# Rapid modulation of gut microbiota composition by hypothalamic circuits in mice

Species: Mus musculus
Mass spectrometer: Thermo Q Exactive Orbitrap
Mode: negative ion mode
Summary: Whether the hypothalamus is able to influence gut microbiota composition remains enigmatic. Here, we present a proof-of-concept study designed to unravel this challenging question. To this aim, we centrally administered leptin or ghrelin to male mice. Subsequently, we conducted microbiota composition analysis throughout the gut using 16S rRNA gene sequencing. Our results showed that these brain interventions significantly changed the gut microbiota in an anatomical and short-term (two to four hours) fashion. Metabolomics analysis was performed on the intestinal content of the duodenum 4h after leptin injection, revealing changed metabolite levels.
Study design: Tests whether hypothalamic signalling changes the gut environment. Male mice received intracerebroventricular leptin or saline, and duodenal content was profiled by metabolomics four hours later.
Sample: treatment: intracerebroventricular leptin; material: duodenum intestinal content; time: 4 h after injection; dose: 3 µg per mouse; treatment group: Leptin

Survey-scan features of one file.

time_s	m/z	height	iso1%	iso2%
1749	327.0951	3.6e4	-	-
1749	222.9030	2.8e4	-	-
1749	143.0361	2.6e4	-	-
1749	157.0517	2.0e4	-	-
1752	132.9931	6.6e5	-	-
1752	182.9975	2.7e5	-	-
1752	159.8463	8.7e4	-	-
1752	183.0572	5.4e4	-	-
1752	112.0417	2.9e4	-	-
1752	144.9787	2.5e4	-	-
1752	167.0472	2.1e4	-	-
1752	192.0677	2.0e4	-	-
1752	139.8739	1.8e4	-	-
1756	86.0015	3.6e4	-	-
1756	295.8199	2.9e4	-	-
1756	117.0571	2.8e4	-	-
1756	255.0291	2.7e4	-	-
1756	104.0364	2.7e4	-	-
1759	349.8585	2.4e4	-	-
1762	66.0097	3.1e5	-	-
1762	135.0212	4.6e4	-	-
1762	401.2914	2.9e4	-	-
1765	90.9811	2.0e5	-	-
1765	183.0052	1.3e5	-	-
1765	91.0214	3.0e4	-	-
1768	94.9259	3.9e5	-	-
1768	281.2487	2.2e4	-	-
1768	307.8733	2.1e4	-	-
1768	322.8388	2.0e4	-	-
1771	182.9227	6.9e4	-	-
1771	135.0519	3.2e4	-	-
1771	255.2325	2.6e4	-	-
1771	132.9887	2.6e4	-	-
1771	410.1622	2.5e4	-	-
1771	208.0548	2.3e4	-	-
1771	127.8714	2.0e4	-	-
1775	177.9138	3.2e4	-	-
1775	204.9326	3.1e4	-	-
1775	194.9896	2.8e4	-	-
1775	147.9714	2.7e4	-	-
